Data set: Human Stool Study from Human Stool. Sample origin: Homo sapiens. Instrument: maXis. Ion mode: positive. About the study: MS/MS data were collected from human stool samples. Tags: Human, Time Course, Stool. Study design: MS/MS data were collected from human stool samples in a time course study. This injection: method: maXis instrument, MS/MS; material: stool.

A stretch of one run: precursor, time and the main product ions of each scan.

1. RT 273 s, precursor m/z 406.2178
120.080 5
133.090 13
134.087 4
144.075 4
157.086 4
173.076 5
177.112 10
198.084 4
207.054 4
233.063 11
251.080 5
262.126 4
277.094 6
319.163 4
347.170 4
357.225 5
375.202 6
385.714 4
403.203 5
403.707 17
404.211 5
406.216 100

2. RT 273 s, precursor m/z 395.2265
131.070 15
133.086 100
144.072 22
177.113 51
190.085 29
191.086 14
221.140 34
272.125 47
273.129 17
287.138 15
303.146 18
327.153 17
329.173 14
331.180 13
333.294 15
338.213 13
348.164 22
351.172 27
352.659 13
355.186 14
375.190 15
391.181 15

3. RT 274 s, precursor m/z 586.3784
150.090 21
209.130 25
242.152 53
255.160 71
261.157 21
268.166 84
287.176 29
297.686 43
310.694 63
311.195 40
322.215 100
322.715 49
323.216 23
323.701 68
324.204 25
336.711 25
364.741 63
365.240 53
366.227 37
366.730 21
379.235 29
379.738 22

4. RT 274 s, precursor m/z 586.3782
150.090 24
176.105 21
202.123 19
235.146 20
242.151 56
255.159 91
268.166 46
281.174 20
287.173 22
297.687 27
310.693 59
311.197 29
322.215 100
322.716 56
323.211 20
323.701 54
324.202 30
336.711 33
364.739 53
365.241 26
366.225 21
379.236 34

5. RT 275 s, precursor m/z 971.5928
467.777 2
494.294 4
494.789 2
557.805 2
569.840 2
580.345 2
581.170 2
593.517 2
624.204 2
625.744 2
662.389 2
699.257 2
708.391 2
718.396 2
731.263 2
803.470 2
816.470 2
932.626 2
965.163 2
968.555 2
969.578 2
971.592 100

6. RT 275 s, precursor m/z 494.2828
120.081 7
136.075 8
147.042 5
201.119 6
211.061 5
229.152 6
233.058 5
265.161 5
295.196 6
339.228 9
346.193 5
346.689 6
353.211 5
366.710 5
372.194 6
414.721 7
442.758 8
443.257 5
452.249 6
485.281 17
485.777 16
494.284 100

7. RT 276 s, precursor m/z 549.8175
227.098 2
233.168 2
255.161 2
266.146 3
279.135 3
279.159 2
296.187 2
311.184 3
320.197 3
371.949 2
377.216 3
382.220 3
498.279 3
507.286 5
507.315 3
524.210 2
540.297 2
540.807 5
541.304 7
541.815 4
547.217 3
549.815 100

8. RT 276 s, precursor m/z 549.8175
133.080 3
176.112 3
177.116 2
199.187 2
308.676 3
320.195 3
323.707 3
353.196 3
405.256 3
453.930 2
454.248 2
498.287 7
507.299 6
507.791 3
508.263 3
540.296 2
540.822 7
541.314 4
541.828 4
542.338 3
542.819 4
549.818 100

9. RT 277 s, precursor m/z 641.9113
242.149 40
255.158 71
268.167 41
287.172 30
297.684 68
310.694 74
311.195 33
323.702 100
324.199 47
335.222 32
335.720 31
336.708 35
353.222 25
366.225 41
377.747 84
378.248 35
379.237 73
392.241 43
420.274 40
420.778 49
421.765 25
434.768 30

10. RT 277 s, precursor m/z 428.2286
112.076 2
124.075 2
133.085 10
134.090 3
144.075 6
177.112 4
189.041 4
198.139 3
218.093 4
233.071 3
255.158 3
261.162 2
266.150 2
268.172 3
310.694 3
331.178 2
365.225 2
375.211 2
425.224 7
425.721 8
426.222 4
428.230 100

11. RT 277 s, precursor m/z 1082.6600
217.094 2
265.148 2
386.159 2
445.252 2
486.301 2
493.353 2
495.267 2
496.803 2
549.809 4
550.304 2
550.814 2
551.181 2
605.356 2
656.845 2
660.871 2
702.003 2
731.769 2
907.748 2
1044.659 2
1078.421 2
1080.660 2
1082.663 100

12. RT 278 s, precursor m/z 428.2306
98.057 3
133.086 8
157.102 4
159.200 3
164.104 4
166.088 5
176.108 4
177.114 7
180.104 4
185.125 4
198.819 3
207.055 6
226.146 4
233.069 6
278.099 4
282.150 3
308.201 4
390.963 4
425.719 13
426.226 5
426.716 5
428.230 100

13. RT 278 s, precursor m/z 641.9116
150.090 33
235.144 29
242.151 46
255.160 89
261.161 39
268.166 39
281.177 28
297.687 67
310.693 68
311.194 38
313.191 27
323.701 79
335.221 67
336.709 43
366.230 52
366.732 34
377.748 100
378.251 76
379.234 48
392.243 36
420.272 40
434.768 31

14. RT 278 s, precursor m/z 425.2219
133.086 43
144.075 25
169.094 17
174.068 17
177.111 44
189.041 42
196.083 18
233.068 28
240.109 24
251.084 26
262.121 41
265.169 23
273.121 20
277.093 15
277.134 20
284.138 19
302.018 15
313.182 16
335.224 18
336.115 19
403.204 38
425.219 100

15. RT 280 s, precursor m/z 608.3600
133.086 6
202.118 5
255.159 7
266.149 4
321.688 6
376.232 7
376.727 4
377.241 5
380.210 5
384.229 5
390.219 6
552.844 5
562.823 5
596.352 7
596.839 5
597.341 6
598.361 5
605.353 92
605.617 5
605.851 100
606.353 71
608.360 92

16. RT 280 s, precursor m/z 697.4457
150.091 49
242.151 62
255.160 34
268.165 59
297.684 95
310.694 79
311.193 44
323.699 60
324.205 35
366.228 82
379.236 82
390.757 50
391.256 72
392.238 68
433.282 97
433.782 100
434.769 41
447.774 34
448.283 41
475.810 34
688.934 37
689.468 34

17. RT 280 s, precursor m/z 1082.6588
168.069 2
494.796 2
502.285 2
549.829 2
550.308 5
569.318 2
605.846 5
660.864 2
724.608 2
733.076 2
741.615 2
802.698 2
807.916 2
814.511 3
828.292 2
840.280 2
846.879 3
871.207 3
874.790 2
884.258 3
1080.631 5
1082.660 100

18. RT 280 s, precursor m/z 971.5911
181.053 3
253.143 3
443.752 3
486.796 3
494.278 3
605.411 3
607.349 3
611.206 4
613.335 6
614.325 3
650.259 3
661.382 3
663.915 3
677.743 4
725.834 3
747.701 3
759.772 3
763.845 3
968.816 5
969.576 4
969.599 7
971.592 100

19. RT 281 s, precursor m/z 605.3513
109.028 2
171.110 3
203.125 2
235.142 3
240.130 3
253.143 4
266.151 5
309.177 4
321.681 3
322.195 4
323.707 2
333.209 5
342.290 2
375.725 4
377.706 3
390.222 4
557.339 3
562.818 6
563.325 3
598.356 3
599.857 3
605.350 100

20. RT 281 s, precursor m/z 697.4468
242.151 42
255.158 46
268.166 37
297.688 71
298.186 36
310.695 100
311.194 38
323.700 89
324.203 51
353.218 50
366.228 68
366.727 36
379.238 91
390.757 78
392.245 53
433.282 84
433.784 78
434.281 37
434.771 59
448.275 37
475.813 41
688.444 36

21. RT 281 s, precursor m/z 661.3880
98.061 7
293.085 5
310.698 7
351.206 7
377.218 6
388.747 8
389.247 6
390.163 5
390.227 6
390.730 7
403.733 7
431.769 6
455.201 5
550.320 6
605.846 5
618.346 5
619.341 6
642.568 5
658.372 9
658.427 5
659.873 6
661.388 100

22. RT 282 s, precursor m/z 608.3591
159.090 5
182.082 4
213.077 4
229.153 5
266.151 8
309.177 8
333.701 4
334.732 5
364.704 4
445.172 4
494.286 6
559.294 4
562.818 6
565.965 5
580.250 4
596.357 9
596.842 5
605.352 87
605.851 100
606.354 50
606.508 6
608.360 98

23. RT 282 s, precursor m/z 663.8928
235.149 4
322.184 9
334.696 5
338.198 4
343.197 4
346.211 4
388.735 6
403.734 8
431.770 5
487.880 4
494.270 4
576.364 5
616.954 4
644.401 7
645.382 4
653.894 4
655.393 5
660.885 59
661.385 55
661.891 37
662.389 6
663.895 100

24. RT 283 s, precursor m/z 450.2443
120.080 4
133.087 8
134.089 3
146.075 2
150.090 2
166.088 4
177.112 4
178.083 3
181.041 3
196.081 3
207.051 2
219.149 5
240.110 3
251.084 3
290.137 3
305.160 3
372.452 2
425.227 4
447.230 7
447.742 9
448.232 3
450.242 100

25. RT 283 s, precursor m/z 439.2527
102.069 21
133.085 75
143.071 16
144.075 58
147.049 19
166.087 19
168.064 15
177.112 100
178.118 28
189.084 34
221.141 26
244.119 19
256.133 17
257.159 21
294.154 17
302.837 15
305.162 23
317.155 23
331.186 26
334.194 20
347.168 21
437.228 35

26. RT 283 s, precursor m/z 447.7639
120.079 22
133.084 39
134.088 18
144.078 31
174.075 24
177.112 100
189.046 18
196.086 20
207.053 29
218.094 21
221.137 23
226.129 17
233.072 25
240.113 47
251.078 19
262.124 17
300.153 17
315.154 20
332.057 27
347.134 20
410.374 18
425.225 29

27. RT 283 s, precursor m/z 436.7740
102.071 18
120.085 26
124.076 20
131.063 23
133.086 49
134.093 30
144.077 31
146.097 19
155.099 18
177.111 100
186.125 18
188.102 17
204.098 19
207.082 17
227.176 18
238.157 17
239.063 18
287.143 21
319.220 19
327.175 20
327.660 19
435.212 21

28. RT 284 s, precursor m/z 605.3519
150.106 4
214.150 6
230.157 4
257.112 4
273.112 4
279.157 6
289.046 4
308.679 4
321.682 6
323.128 6
333.206 8
334.691 4
349.943 4
375.731 4
376.239 5
557.256 4
563.333 5
564.364 4
588.344 4
596.352 5
596.852 4
605.352 100

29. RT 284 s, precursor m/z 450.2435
120.076 12
133.085 15
142.083 8
146.060 12
150.092 9
156.049 8
177.111 16
184.078 8
188.076 8
218.086 11
240.113 10
263.133 8
301.130 8
304.124 8
313.199 8
321.121 9
395.702 9
447.223 11
447.749 8
448.229 8
448.270 9
450.242 100

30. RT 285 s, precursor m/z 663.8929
148.051 4
253.144 4
274.101 4
308.684 5
388.737 5
389.241 6
390.717 6
403.230 7
406.742 6
445.744 6
501.128 4
568.806 5
622.041 8
652.387 4
660.885 91
661.386 78
661.479 6
661.543 5
661.888 47
661.999 8
662.389 20
663.894 100

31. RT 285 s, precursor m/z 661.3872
120.078 5
253.144 6
296.166 6
308.674 11
321.686 7
335.198 7
364.204 7
364.716 7
377.219 8
377.737 5
388.740 7
389.233 8
390.225 6
445.764 6
604.297 5
618.348 7
621.401 6
643.912 6
651.487 5
651.890 5
658.361 6
661.387 100

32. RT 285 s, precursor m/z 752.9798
242.152 36
255.158 31
297.686 54
298.185 30
310.696 68
323.703 55
340.215 33
353.221 37
366.232 82
366.728 33
379.233 100
421.767 32
422.266 31
434.771 86
446.289 91
446.788 33
447.778 59
448.280 31
488.815 68
489.316 42
503.307 38
744.466 32

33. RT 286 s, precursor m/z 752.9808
242.155 56
297.684 66
298.187 40
310.693 100
311.193 44
323.700 66
324.202 43
353.721 44
366.228 75
366.731 59
379.236 80
379.734 47
403.766 53
421.760 41
422.262 50
434.770 47
446.289 90
447.778 53
488.813 62
489.316 46
743.976 41
744.472 55

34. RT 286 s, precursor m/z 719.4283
215.141 5
229.157 5
266.152 6
283.167 4
321.689 6
335.191 5
364.211 5
390.228 6
391.186 4
393.739 7
401.741 5
402.249 5
433.254 7
444.771 7
595.732 5
684.035 5
699.941 4
716.419 61
716.922 58
717.423 60
717.923 19
719.429 100

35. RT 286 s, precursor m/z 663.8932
138.088 5
197.128 5
268.171 4
297.678 4
334.683 7
347.700 4
388.742 6
389.233 6
389.735 5
431.769 4
496.652 4
532.943 4
618.367 4
618.851 5
652.381 5
655.388 5
655.873 7
660.884 63
661.388 73
661.891 46
662.016 4
663.894 100

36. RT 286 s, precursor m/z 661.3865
120.082 5
132.103 4
235.143 4
253.145 6
296.163 5
309.175 5
321.681 7
334.688 6
348.201 4
388.739 14
389.236 4
389.750 6
390.221 3
396.722 5
573.366 4
612.302 4
618.856 5
622.308 4
643.878 5
653.895 4
659.371 4
661.385 100

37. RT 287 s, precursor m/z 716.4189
121.097 7
150.094 7
175.096 5
296.180 5
322.196 5
322.688 5
323.695 7
338.189 5
377.720 8
379.238 5
401.749 9
419.757 6
432.753 5
433.279 5
444.280 11
446.266 7
475.799 5
601.203 5
634.947 5
691.677 5
710.954 5
716.420 100

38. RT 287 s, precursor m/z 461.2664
102.068 17
120.080 12
124.075 12
133.087 100
138.091 11
144.076 42
155.098 17
169.100 11
177.112 68
178.116 14
188.101 19
207.115 11
221.140 25
235.110 12
259.117 12
261.127 12
268.168 21
281.857 11
303.146 12
305.148 14
375.199 11
435.221 13

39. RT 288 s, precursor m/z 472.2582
133.087 8
144.076 8
166.091 4
169.093 3
176.104 3
177.110 11
202.124 3
218.095 3
221.135 3
233.075 4
255.156 3
261.131 2
277.094 3
306.146 3
321.126 2
331.175 3
345.184 3
346.742 2
469.254 13
469.756 5
470.252 6
472.257 100

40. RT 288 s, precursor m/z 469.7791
102.069 17
120.080 19
133.086 100
136.073 21
144.075 52
166.091 19
177.112 71
207.056 28
218.097 17
221.141 32
233.073 23
240.111 36
256.164 16
265.162 16
277.095 15
278.099 16
321.126 15
322.218 17
345.185 31
384.081 15
447.269 25
447.736 22

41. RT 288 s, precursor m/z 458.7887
102.065 19
124.080 30
133.085 100
144.078 30
155.096 15
175.095 18
177.111 83
198.086 15
199.093 20
199.178 18
213.160 17
217.097 18
231.169 21
242.081 14
243.029 16
259.115 14
265.174 14
312.972 14
331.165 30
413.102 14
431.672 18
433.226 17

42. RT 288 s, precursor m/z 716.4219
313.880 5
321.680 5
334.700 8
349.705 7
351.214 6
368.157 5
379.732 6
390.226 6
403.236 5
444.281 11
458.772 7
459.406 4
462.273 5
543.832 4
602.018 5
636.035 5
674.402 5
686.128 5
699.427 5
709.447 5
713.815 5
716.423 100

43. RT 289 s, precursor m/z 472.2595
120.078 12
126.096 8
133.087 20
144.076 12
166.093 8
177.113 32
221.140 17
236.150 8
278.159 9
279.074 8
345.408 8
347.174 36
348.171 8
363.213 8
375.209 14
397.085 8
409.169 10
430.218 9
456.232 9
469.246 18
469.754 14
472.262 100

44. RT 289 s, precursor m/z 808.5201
242.153 37
255.165 36
297.687 48
298.186 37
310.698 100
323.703 58
366.233 73
366.730 43
379.738 41
408.761 52
409.260 47
434.768 59
435.275 48
447.779 45
477.300 40
501.826 76
502.330 46
516.321 39
544.354 57
799.527 46
800.014 43
800.522 61

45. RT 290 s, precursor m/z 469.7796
102.068 23
105.068 24
110.067 27
120.084 22
133.089 48
145.014 34
161.066 33
174.070 22
177.110 43
196.084 22
202.159 24
229.156 33
233.074 34
240.115 31
251.084 21
262.123 26
293.142 34
345.182 27
347.173 100
365.152 41
447.763 29
453.205 26

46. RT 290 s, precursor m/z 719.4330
183.150 6
359.876 4
364.200 4
403.249 6
403.754 5
419.738 5
444.280 5
444.779 5
482.119 5
651.633 5
661.389 5
685.460 4
699.450 8
709.433 5
710.425 4
716.423 69
716.568 4
716.926 67
717.020 6
717.430 33
717.926 11
719.433 100

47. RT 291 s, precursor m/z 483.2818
102.069 40
112.075 15
120.080 17
124.081 19
132.076 16
133.086 100
136.071 19
144.077 78
155.099 20
177.112 94
178.115 19
182.107 17
193.067 15
221.139 30
243.126 25
283.183 18
317.175 20
331.190 16
363.766 14
437.239 15
449.210 16
481.256 19

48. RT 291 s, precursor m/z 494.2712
133.086 9
144.076 6
166.090 4
177.111 7
188.106 2
189.041 1
210.112 2
221.140 3
233.072 2
261.129 2
262.128 2
265.162 1
303.112 1
469.253 2
469.745 2
481.270 1
482.078 1
491.266 13
491.768 11
492.263 5
492.756 1
494.271 100

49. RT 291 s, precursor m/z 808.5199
297.685 38
310.692 100
311.193 49
323.703 37
353.221 60
354.227 43
366.229 82
366.732 46
379.239 56
395.750 35
421.760 75
422.267 34
434.771 56
435.274 32
447.776 47
490.303 42
501.829 56
502.328 80
503.319 36
799.511 53
800.016 67
800.518 32

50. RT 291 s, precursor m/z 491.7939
102.069 14
120.081 21
133.086 100
134.091 11
144.076 60
161.066 18
166.090 50
174.078 11
177.112 77
189.044 15
196.087 23
218.098 13
221.142 30
233.068 21
262.119 12
265.162 17
277.095 27
284.138 11
305.158 12
321.126 15
420.225 11
469.245 17

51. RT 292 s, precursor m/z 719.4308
107.054 4
339.196 4
360.697 4
378.208 5
389.206 4
403.236 4
433.244 10
444.276 5
444.777 5
445.764 5
597.832 6
660.901 4
699.421 6
699.946 9
707.412 6
709.920 6
715.437 5
716.421 52
716.927 49
717.426 37
717.921 13
719.431 100

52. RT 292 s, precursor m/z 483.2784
102.067 12
120.079 8
124.079 11
133.085 100
134.086 8
136.071 8
143.081 9
144.076 27
155.100 15
166.088 15
177.111 85
177.138 9
179.126 9
221.139 20
261.136 8
309.196 7
331.184 7
348.173 8
375.204 7
391.198 10
479.249 9
480.254 12

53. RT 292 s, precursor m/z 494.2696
120.081 2
133.084 7
134.089 2
135.089 2
144.078 4
163.033 2
166.090 4
174.071 2
177.112 3
188.101 3
196.083 2
207.052 2
221.137 3
227.105 2
233.068 2
435.214 2
442.751 2
481.258 2
491.264 5
491.761 6
492.264 3
494.269 100

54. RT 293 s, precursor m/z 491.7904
120.081 10
133.085 100
144.076 58
166.088 12
177.109 54
196.074 12
207.062 10
218.100 19
221.134 25
240.111 13
262.133 14
287.142 11
303.114 11
309.188 11
321.123 14
435.209 14
447.225 12
455.290 9
469.753 12
479.251 9

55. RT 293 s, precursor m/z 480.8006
102.065 15
103.895 11
111.069 17
120.079 13
124.078 20
133.086 100
134.091 13
144.075 34
155.098 31
173.139 15
177.112 61
199.099 14
221.138 23
243.121 21
299.160 11
305.158 12
349.184 13
393.200 11
408.729 10
419.219 16
420.266 10
435.208 16

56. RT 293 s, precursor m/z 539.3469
112.076 37
150.092 46
164.105 60
242.151 70
255.157 82
268.166 54
281.176 40
297.685 42
298.188 43
310.693 95
318.865 44
323.700 100
327.207 39
336.710 57
355.894 59
363.238 51
364.227 49
366.224 50
379.237 41
391.922 56
392.248 41
401.249 69

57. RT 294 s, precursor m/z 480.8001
82.060 16
102.066 41
124.077 40
133.086 100
173.128 17
175.095 17
177.110 53
221.137 21
229.151 18
323.085 18
331.172 25
332.186 16
336.192 17
340.183 23
341.229 19
345.160 17
356.196 16
375.197 41
393.198 19
435.217 29
463.257 21
479.242 23

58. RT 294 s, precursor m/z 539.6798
112.075 45
138.092 56
164.109 34
242.151 39
255.159 100
261.156 31
268.167 49
281.177 33
297.686 38
310.693 64
318.868 41
323.699 83
324.203 30
327.203 60
334.886 33
355.894 32
363.239 86
364.228 52
366.225 28
379.735 34
391.924 37
501.817 29

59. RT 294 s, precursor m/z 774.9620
186.125 5
207.113 5
231.078 5
245.115 7
321.682 6
364.712 6
414.752 5
457.289 10
492.523 5
515.355 5
529.649 5
551.065 5
554.340 5
570.329 5
704.038 5
771.955 58
772.460 81
772.957 34
773.184 5
773.280 5
773.451 21
774.966 100

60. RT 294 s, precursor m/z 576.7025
242.152 37
255.161 85
298.192 38
310.689 56
318.867 34
320.197 36
323.700 78
324.200 42
355.890 35
364.230 34
366.226 47
371.905 47
372.904 60
379.236 45
392.242 48
392.912 35
400.258 51
401.253 100
409.920 40
410.263 33
434.767 34
438.275 37
